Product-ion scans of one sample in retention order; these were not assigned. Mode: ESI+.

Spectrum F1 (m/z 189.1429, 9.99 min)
mz Intensity
90.978 13
107.082 11
108.904 9
128.964 8
130.961 17
132.081 14
134.098 100
136.879 5
149.120 57
150.123 12
158.090 10
160.093 10
160.111 13
173.102 13
174.121 27

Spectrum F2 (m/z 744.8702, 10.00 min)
mz Intensity
158.967 19
193.092 19
200.949 16
226.953 83
235.138 16
242.928 16
275.072 17
311.004 18
333.944 16
336.930 59
405.041 19
472.903 100
474.937 42
502.875 18
506.391 16
540.893 33
542.935 17
719.868 18

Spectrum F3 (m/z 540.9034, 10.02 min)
mz Intensity
129.989 14
135.004 15
140.958 10
158.963 11
197.984 9
200.953 100
201.065 11
201.963 9
226.952 35
238.953 15
282.315 11
298.924 12
337.006 14
343.179 9
371.176 11
420.886 11
441.281 14
538.610 10

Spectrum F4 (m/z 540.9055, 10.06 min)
mz Intensity
135.005 14
139.074 12
158.963 11
184.879 11
200.950 100
202.988 39
203.070 11
226.949 14
242.922 14
255.923 11
265.963 13
279.147 11
333.267 13
357.150 11
387.280 10
427.192 15
479.371 11
539.371 10

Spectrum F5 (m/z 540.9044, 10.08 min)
mz Intensity
129.986 11
131.987 12
132.965 10
132.989 14
158.967 19
200.839 10
200.954 100
202.955 11
226.953 28
263.124 10
265.963 14
312.085 9
333.038 10
455.294 10
473.113 10
538.202 14
538.557 10
538.604 13

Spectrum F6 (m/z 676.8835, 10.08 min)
mz Intensity
200.953 100
226.954 50
268.942 26
270.984 18
271.981 19
293.969 17
294.944 18
305.239 20
333.293 21
336.931 78
337.931 18
349.273 17
367.255 18
404.918 96
472.900 39
474.926 30
540.894 27
607.410 21

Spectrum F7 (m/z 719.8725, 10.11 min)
mz Intensity
158.970 26
200.952 27
226.951 100
239.963 15
294.940 20
309.125 16
310.931 35
336.920 19
341.316 17
359.264 28
362.927 33
378.905 22
379.909 15
380.948 24
386.893 19
404.898 16
430.907 17
547.373 16

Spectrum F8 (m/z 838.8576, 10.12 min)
mz Intensity
132.986 15
158.964 24
200.955 10
217.085 12
226.954 83
294.938 61
362.926 73
394.323 12
405.226 11
430.913 100
431.926 39
469.920 11
469.951 11
498.906 25
565.835 10
566.892 28
634.898 11
774.654 11

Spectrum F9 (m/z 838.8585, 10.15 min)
mz Intensity
90.976 10
150.121 12
158.968 17
174.939 11
200.951 13
226.952 66
243.944 19
294.938 25
362.927 100
363.932 10
394.292 11
430.915 72
431.923 12
498.899 21
514.927 15
557.877 12
566.885 39
567.902 13

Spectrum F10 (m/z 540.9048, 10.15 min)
mz Intensity
130.993 16
135.004 20
158.964 15
184.895 17
200.953 100
201.955 16
202.957 14
226.952 29
243.941 13
254.290 17
286.305 19
294.929 15
304.972 16
336.931 23
339.040 22
471.237 15
520.561 14
538.578 16

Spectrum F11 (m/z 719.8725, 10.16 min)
mz Intensity
130.997 16
140.069 16
174.937 14
200.950 27
226.952 100
227.949 15
242.927 15
243.942 58
294.929 16
310.928 19
311.921 25
344.216 13
362.929 22
379.918 20
448.859 14
462.868 14
519.267 17
531.882 15

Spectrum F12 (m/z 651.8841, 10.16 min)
mz Intensity
158.962 20
203.068 16
226.951 100
242.920 40
242.963 18
243.944 42
244.989 16
250.975 16
294.943 16
310.972 16
362.934 35
378.901 25
379.918 28
430.911 17
447.904 28
448.943 19
540.921 18
649.412 16

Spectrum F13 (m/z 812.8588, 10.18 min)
mz Intensity
150.129 17
151.135 17
158.967 17
226.955 100
239.972 15
401.928 20
404.912 30
472.908 40
474.973 16
540.900 52
542.934 18
543.214 17
605.392 16
608.869 29
698.758 20
739.799 20
749.814 17
756.827 15

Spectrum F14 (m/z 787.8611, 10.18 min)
mz Intensity
158.977 26
200.956 34
226.954 100
242.926 16
295.089 17
311.927 16
378.915 24
430.925 29
445.404 17
446.905 24
447.896 32
492.862 19
514.889 27
582.877 30
607.112 22
647.299 21
719.549 17
785.777 17

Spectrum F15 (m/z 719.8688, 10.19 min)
mz Intensity
107.969 18
121.110 16
136.056 15
157.131 16
158.963 26
226.952 100
239.963 15
242.963 16
243.941 27
244.924 15
250.181 15
320.881 16
337.101 15
365.892 18
378.915 30
423.245 18
515.000 16
565.792 17

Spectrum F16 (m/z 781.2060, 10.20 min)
mz Intensity
123.118 25
158.968 33
186.094 39
226.953 100
239.969 30
251.092 25
271.087 25
307.948 27
336.929 69
374.877 31
446.897 25
482.905 32
508.154 28
578.225 27
583.862 28
647.568 25
778.559 26
779.518 44

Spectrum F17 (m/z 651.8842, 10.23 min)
mz Intensity
107.967 15
129.990 14
135.007 17
158.963 28
159.970 13
226.952 100
239.957 17
240.929 14
243.945 30
282.104 19
300.988 15
309.906 15
311.197 18
378.825 15
378.896 14
502.905 15
519.399 15
536.427 14

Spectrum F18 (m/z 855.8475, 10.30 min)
mz Intensity
107.965 17
226.951 100
268.953 17
310.925 25
404.904 19
446.911 19
447.897 32
449.901 18
451.115 17
494.839 18
514.866 17
514.895 37
534.840 18
584.917 18
605.312 17
627.775 19
666.859 17
722.260 22

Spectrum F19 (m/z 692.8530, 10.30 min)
mz Intensity
129.992 18
158.963 18
200.954 26
215.141 22
216.926 85
226.953 100
243.980 17
284.910 23
336.928 16
342.960 18
352.905 32
362.925 28
379.196 19
434.895 18
483.331 17
502.916 20
535.862 16
690.435 39

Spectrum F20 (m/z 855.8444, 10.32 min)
mz Intensity
226.950 100
294.938 18
336.925 14
362.929 23
381.304 14
404.937 14
430.925 25
446.881 13
446.906 18
447.897 32
449.912 14
467.532 13
498.893 19
502.868 17
514.889 14
515.888 20
582.880 26
788.545 13

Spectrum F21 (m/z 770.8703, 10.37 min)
mz Intensity
101.058 9
107.965 10
158.963 18
226.952 100
227.955 22
294.936 22
319.238 10
352.894 9
362.927 95
364.936 8
373.005 9
430.913 42
431.815 9
498.910 9
567.880 8
634.882 8
667.867 9
701.424 11

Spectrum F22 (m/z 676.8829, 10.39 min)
mz Intensity
135.006 19
200.958 16
226.952 77
261.033 18
270.982 16
336.928 100
354.904 22
362.920 19
403.188 15
404.919 85
416.869 15
425.179 15
429.156 16
437.275 19
472.903 22
540.897 26
556.846 17
659.828 19

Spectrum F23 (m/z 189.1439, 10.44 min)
mz Intensity
86.950 10
117.061 11
118.972 11
119.072 7
119.975 4
120.082 9
131.072 7
134.097 100
135.098 14
145.089 8
148.111 12
149.120 58
150.121 10
160.115 21
172.113 10
173.103 8
174.115 12
175.139 9

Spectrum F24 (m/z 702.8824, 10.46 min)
mz Intensity
140.144 4
158.966 10
200.954 4
226.838 4
226.953 100
276.928 4
294.941 16
296.941 4
362.926 27
365.209 5
430.823 4
430.918 6
431.013 5
435.907 4
502.878 4
514.881 4
565.345 4
699.540 4

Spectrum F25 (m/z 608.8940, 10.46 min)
mz Intensity
132.990 13
135.011 11
158.965 37
200.953 100
204.030 12
209.942 14
216.926 20
226.953 43
243.949 13
266.996 12
268.931 11
270.974 12
301.209 12
311.948 12
319.081 12
336.932 26
349.861 13
606.885 14

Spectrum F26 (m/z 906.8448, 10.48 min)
mz Intensity
158.969 12
226.952 47
294.937 21
296.943 13
336.934 12
360.007 11
362.924 100
430.914 67
498.907 63
566.902 15
569.888 11
634.863 19
634.897 17
667.853 11
702.853 14
703.515 14
764.747 13
767.032 13

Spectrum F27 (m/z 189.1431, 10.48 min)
mz Intensity
87.060 9
130.067 6
134.098 100
135.101 10
136.839 4
144.960 12
145.087 12
148.113 12
149.122 54
151.125 12
159.094 18
160.107 21
161.110 8
172.110 9
173.113 12
174.124 12
175.134 9

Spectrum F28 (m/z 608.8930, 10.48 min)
mz Intensity
133.984 8
135.002 12
158.964 18
197.116 9
200.953 100
201.971 9
226.952 24
247.062 8
268.948 10
270.972 14
271.053 9
283.278 10
294.962 8
329.156 8
336.920 25
337.937 17
379.921 9
605.572 8

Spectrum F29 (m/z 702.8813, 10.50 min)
mz Intensity
90.979 10
106.954 11
135.055 9
150.131 9
158.965 10
226.951 62
226.988 13
227.953 14
294.939 22
337.934 9
362.927 84
430.913 100
431.920 10
460.079 10
498.902 28
521.996 9
566.891 19
651.868 9

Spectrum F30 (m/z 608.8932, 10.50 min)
mz Intensity
129.054 9
135.004 9
158.962 12
200.953 100
201.237 13
201.952 9
205.040 8
226.952 18
230.063 9
243.947 13
251.123 12
264.929 9
277.215 9
281.169 8
336.932 21
378.929 9
451.903 10
606.382 10

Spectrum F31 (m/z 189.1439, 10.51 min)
mz Intensity
93.070 15
117.068 12
119.081 9
124.075 13
134.097 100
135.099 13
148.113 16
148.846 9
149.119 30
158.103 11
159.091 13
171.091 11
173.108 13
174.085 12
174.117 12
175.139 12
177.136 16
187.085 12

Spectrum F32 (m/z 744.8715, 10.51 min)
mz Intensity
133.989 12
200.952 51
203.036 15
226.952 23
228.962 13
260.901 15
265.964 21
268.936 13
270.976 13
291.154 15
294.945 16
336.925 100
362.940 13
404.912 36
446.916 13
472.907 13
556.795 15
651.507 12

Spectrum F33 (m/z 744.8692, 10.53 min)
mz Intensity
90.980 14
158.965 15
176.073 13
200.951 18
226.952 100
263.137 13
336.926 49
341.066 14
362.923 20
385.232 14
404.919 24
405.932 13
430.918 14
472.896 41
540.890 39
605.534 14
701.797 15
742.594 13

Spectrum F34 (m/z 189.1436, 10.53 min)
mz Intensity
92.063 13
120.080 10
131.082 18
134.096 100
135.099 16
148.112 11
149.122 49
150.122 11
159.095 16
162.122 15
164.153 14
171.086 11
172.111 14
173.114 18
174.113 27
175.129 10
176.150 17
189.142 15

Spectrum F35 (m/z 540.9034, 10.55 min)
mz Intensity
135.003 9
158.965 10
197.972 10
200.954 100
201.954 9
226.949 12
230.939 12
242.937 12
243.946 8
268.954 10
299.922 9
323.186 8
410.256 13
429.210 12
471.863 10
517.332 11
538.539 9
538.612 13

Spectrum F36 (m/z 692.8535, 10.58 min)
mz Intensity
158.967 43
197.972 24
200.951 38
216.920 83
218.922 22
226.956 100
285.022 19
310.911 21
336.922 23
352.902 71
363.291 18
377.230 20
385.293 19
404.920 23
420.887 26
459.835 19
472.887 18
544.001 18

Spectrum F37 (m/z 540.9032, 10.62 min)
mz Intensity
129.987 11
132.986 20
135.003 9
158.964 21
169.040 11
197.977 19
200.951 100
200.979 13
264.928 10
267.054 9
269.933 8
359.915 10
387.158 10
413.272 10
428.212 10
498.272 8
538.579 11
539.272 10

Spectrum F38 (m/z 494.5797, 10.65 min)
mz Intensity
135.004 73
173.078 69
184.889 73
218.923 80
224.897 61
226.952 58
237.110 81
252.876 66
276.930 64
279.196 100
330.088 66
333.187 58
348.195 61
351.243 69
351.288 74
381.299 59
429.291 64
434.873 84

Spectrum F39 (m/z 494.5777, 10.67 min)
mz Intensity
128.138 58
135.002 92
158.965 78
166.974 78
195.132 62
216.929 59
218.915 89
223.101 69
226.943 75
265.103 72
270.971 77
295.154 72
318.793 95
322.947 73
360.222 70
381.311 100
387.249 83
453.101 56

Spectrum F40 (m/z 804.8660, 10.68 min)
mz Intensity
158.975 16
199.167 15
226.954 100
294.938 17
311.031 16
342.872 16
345.124 18
393.102 27
430.908 24
446.891 15
447.337 20
447.918 15
516.974 16
530.849 19
600.844 18
608.887 14
738.785 16
740.214 15

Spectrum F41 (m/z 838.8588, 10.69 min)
mz Intensity
158.967 8
173.072 8
200.956 9
226.951 100
243.937 10
294.943 9
336.926 11
362.925 53
363.923 16
430.915 64
431.911 27
461.176 10
483.375 9
498.898 41
566.883 22
634.884 20
642.541 9
702.873 7

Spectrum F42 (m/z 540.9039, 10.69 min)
mz Intensity
129.987 11
135.005 12
158.965 21
200.954 100
212.998 13
226.951 14
230.927 12
252.882 11
261.226 13
266.931 14
270.981 16
272.283 11
272.943 11
473.311 11
502.484 11
524.230 12
538.381 13
538.601 17

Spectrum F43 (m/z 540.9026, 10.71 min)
mz Intensity
121.067 13
135.004 10
140.075 10
158.965 15
165.008 11
197.978 11
200.953 100
226.874 13
226.951 19
251.157 12
266.969 11
270.162 11
294.943 11
397.236 11
416.276 10
442.224 12
498.305 12
538.588 10

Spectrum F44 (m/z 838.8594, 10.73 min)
mz Intensity
106.954 9
158.965 31
173.076 10
226.952 100
294.941 16
296.910 10
362.926 79
404.921 9
420.881 9
421.900 9
430.915 79
431.911 20
432.925 11
441.877 11
498.898 22
634.879 17
706.856 11
766.442 8

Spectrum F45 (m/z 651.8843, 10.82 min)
mz Intensity
107.965 16
135.053 21
200.951 25
201.963 18
226.951 100
227.952 21
242.934 17
243.938 60
265.110 20
268.941 18
268.964 22
276.927 16
311.927 23
352.914 21
363.000 19
364.055 20
424.880 22
490.825 17

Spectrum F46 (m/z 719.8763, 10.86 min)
mz Intensity
158.960 21
192.075 17
194.999 17
200.943 15
200.966 22
205.024 15
226.869 19
226.955 100
233.183 16
243.939 23
294.939 29
310.943 20
311.011 23
362.927 44
378.911 17
385.231 17
443.935 16
536.897 17

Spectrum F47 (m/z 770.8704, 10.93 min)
mz Intensity
125.021 7
130.997 6
158.966 9
226.953 100
227.006 6
227.961 6
294.937 24
296.163 9
296.948 6
335.184 5
360.887 7
362.930 65
363.930 7
412.884 6
422.303 7
430.917 21
456.845 5
486.328 7

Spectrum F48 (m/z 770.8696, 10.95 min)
mz Intensity
158.963 14
200.952 7
201.002 10
226.952 100
237.104 7
294.940 30
336.924 7
336.949 9
359.252 8
362.927 89
363.933 17
430.914 31
433.916 8
449.925 8
499.926 8
515.879 8
728.834 8
767.583 7

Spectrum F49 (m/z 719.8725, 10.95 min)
mz Intensity
159.975 14
200.945 12
216.920 16
226.953 100
226.994 15
227.957 14
242.938 14
243.937 23
265.969 16
270.971 15
294.936 13
311.922 14
378.918 15
430.918 13
462.858 13
610.843 13
652.914 13
658.857 13

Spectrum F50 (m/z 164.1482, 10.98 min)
mz Intensity
96.876 7
106.068 12
107.078 8
118.067 12
119.075 6
120.082 16
121.088 13
122.083 7
128.960 6
134.097 100
135.105 76
136.111 15
136.907 6
146.095 6
147.084 6
148.115 21
149.121 17
162.131 6

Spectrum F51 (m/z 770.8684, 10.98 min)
mz Intensity
158.964 4
174.950 4
226.952 100
228.960 4
294.944 16
302.977 4
362.930 28
363.923 5
364.944 6
414.278 4
430.916 40
434.986 5
447.898 4
498.899 8
530.868 4
624.853 4
634.911 5
753.529 4

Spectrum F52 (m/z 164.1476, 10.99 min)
mz Intensity
93.065 5
107.075 6
115.057 4
119.073 5
120.081 18
121.087 9
121.919 5
122.097 7
132.061 4
132.079 5
134.098 78
135.105 100
136.110 13
147.108 6
148.113 22
149.120 12
150.127 7
164.147 17

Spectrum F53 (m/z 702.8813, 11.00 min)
mz Intensity
158.964 8
226.952 100
227.956 7
228.959 5
253.146 3
287.093 3
294.940 14
362.930 22
364.935 3
366.364 3
393.214 3
430.917 7
434.903 3
477.322 3
555.848 4
570.878 3
641.595 3
645.548 3

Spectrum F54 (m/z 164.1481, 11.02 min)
mz Intensity
91.056 8
93.071 9
106.069 7
107.071 9
108.885 7
117.072 9
119.074 25
120.081 36
121.088 13
133.092 10
134.098 100
135.104 100
135.159 7
136.077 7
136.107 16
146.093 16
148.112 42
149.123 53

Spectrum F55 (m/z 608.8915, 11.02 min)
mz Intensity
158.962 34
200.952 64
226.953 18
270.982 86
276.937 18
336.927 100
338.934 16
344.862 17
350.934 16
404.912 48
406.950 18
407.010 16
430.915 20
469.933 18
472.908 33
474.942 17
540.920 20
606.366 16

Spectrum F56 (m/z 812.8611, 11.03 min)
mz Intensity
150.129 28
151.127 24
226.949 100
227.958 20
265.957 25
336.931 32
345.006 21
352.909 23
362.927 46
430.919 31
469.920 21
472.903 80
474.935 23
540.891 57
542.920 20
590.888 23
608.882 25
634.882 20

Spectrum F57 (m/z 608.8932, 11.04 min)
mz Intensity
90.978 10
135.009 10
140.965 9
158.965 45
173.085 10
200.952 100
201.966 8
222.151 9
226.951 25
265.961 12
270.980 31
311.923 8
334.980 9
336.924 17
379.909 10
386.278 9
408.303 12
411.276 9

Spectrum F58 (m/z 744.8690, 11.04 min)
mz Intensity
158.967 17
200.950 23
226.952 56
265.956 22
269.960 19
310.936 21
336.925 27
420.889 18
430.916 26
432.970 19
469.938 26
470.040 19
472.903 100
473.911 30
540.888 54
602.984 17
608.875 37
609.896 17

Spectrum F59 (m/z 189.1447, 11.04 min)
mz Intensity
107.071 5
107.094 10
108.076 13
120.069 9
120.084 7
131.076 12
134.098 100
135.102 20
145.087 11
148.112 17
149.121 57
159.096 10
163.124 10
172.113 10
173.106 20
174.127 13
185.103 8

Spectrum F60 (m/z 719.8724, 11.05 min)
mz Intensity
158.963 14
193.122 14
216.932 17
226.952 100
243.952 21
259.931 13
293.136 18
311.927 17
327.130 13
336.923 19
338.999 14
362.921 19
364.924 17
378.920 16
447.899 15
498.899 15
532.864 14
626.853 14

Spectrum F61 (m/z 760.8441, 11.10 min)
mz Intensity
123.942 15
200.948 23
216.929 25
226.954 100
270.965 13
280.899 15
292.919 13
336.924 27
352.902 23
353.916 15
362.932 59
416.265 16
420.887 27
421.908 13
430.939 16
518.732 16
556.227 15
718.107 17

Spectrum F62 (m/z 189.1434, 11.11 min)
mz Intensity
119.075 15
120.091 16
122.101 15
124.078 16
133.088 18
134.097 100
135.105 51
148.116 18
149.122 88
150.124 16
158.101 21
159.096 18
163.145 20
172.100 16
173.110 14
174.131 14
175.137 21
189.141 22

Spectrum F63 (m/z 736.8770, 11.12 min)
mz Intensity
129.986 22
158.964 53
226.953 100
227.013 18
243.947 17
294.940 17
347.893 17
362.930 19
397.048 17
409.086 18
430.918 66
434.890 17
436.283 17
465.221 16
566.913 17
575.850 18
600.985 19
668.772 16

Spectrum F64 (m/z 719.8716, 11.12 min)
mz Intensity
158.965 34
174.950 16
216.925 27
226.957 100
242.931 21
243.944 17
244.923 14
244.978 21
270.978 14
310.926 18
363.954 22
378.952 15
379.043 15
397.278 14
430.914 16
447.911 18
493.250 15
498.893 18

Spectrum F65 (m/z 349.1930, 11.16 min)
mz Intensity
123.082 85
132.966 69
135.027 87
182.167 100
215.113 84
232.063 76
251.035 31
292.174 93
334.082 45
347.347 67

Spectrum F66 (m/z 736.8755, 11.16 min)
mz Intensity
158.967 28
182.054 16
200.952 17
226.952 100
242.943 20
260.934 26
265.153 16
265.959 17
270.108 16
294.944 18
310.169 17
362.933 16
384.178 15
396.893 15
430.920 27
441.331 21
465.921 15
474.938 16

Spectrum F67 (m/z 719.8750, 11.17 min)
mz Intensity
150.131 18
158.966 20
158.995 18
226.952 100
242.930 22
243.945 25
244.979 20
265.962 31
273.912 18
294.949 18
307.201 21
309.989 34
311.921 19
362.923 28
378.908 18
380.964 18
464.299 18
472.898 22

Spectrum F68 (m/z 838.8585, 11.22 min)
mz Intensity
200.963 6
226.954 39
294.942 17
362.928 48
363.934 8
367.031 7
420.890 9
430.917 100
431.927 7
432.922 6
498.838 5
498.908 21
499.903 9
502.918 6
515.329 5
566.891 11
634.875 8
641.156 6

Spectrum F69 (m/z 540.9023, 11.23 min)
mz Intensity
135.004 16
150.126 9
158.964 21
177.091 10
198.985 10
200.955 100
201.958 15
202.957 11
226.955 11
249.147 10
261.140 9
265.957 12
295.106 13
335.137 11
339.150 11
401.983 9
489.239 10
539.344 11

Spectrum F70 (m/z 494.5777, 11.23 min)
mz Intensity
90.978 52
158.973 97
191.086 69
225.080 74
226.956 81
242.274 100
270.314 69
285.161 62
289.164 53
303.171 91
321.169 79
332.316 60
360.389 40
362.860 34
410.176 91
430.379 81
442.657 84
451.354 97

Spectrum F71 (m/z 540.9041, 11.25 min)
mz Intensity
129.985 11
133.000 12
135.005 34
144.929 12
158.965 17
173.078 12
200.955 100
201.957 13
202.954 12
226.952 20
248.876 12
268.970 13
270.971 10
289.177 12
298.917 11
472.217 11
538.597 11
539.357 13

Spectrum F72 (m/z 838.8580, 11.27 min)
mz Intensity
90.978 7
158.963 18
226.954 100
227.954 13
294.940 26
362.927 88
363.929 11
364.770 7
364.929 8
430.916 91
431.918 15
460.793 8
498.908 26
499.906 7
500.925 8
702.882 11
753.093 7
770.883 16

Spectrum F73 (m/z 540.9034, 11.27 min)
mz Intensity
129.985 11
133.993 13
135.002 23
147.007 14
158.964 22
200.953 100
202.949 22
226.954 23
265.963 13
307.120 15
325.068 16
336.923 13
355.217 11
398.873 13
400.887 11
515.307 14
538.595 12
539.342 16

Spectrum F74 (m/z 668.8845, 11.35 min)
mz Intensity
158.964 11
197.975 11
226.953 100
243.945 12
265.964 10
312.299 12
336.932 12
344.924 9
362.927 12
396.895 11
404.920 9
414.272 12
430.918 19
431.909 11
437.189 12
457.274 14
515.906 12
566.883 11

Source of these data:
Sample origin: Acropora yongei
MS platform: maXis
Method: C18 UPLC, positive ESI, maXis Q-TOF
Material: coral tissue extract
Extract: 70% methanol
Title: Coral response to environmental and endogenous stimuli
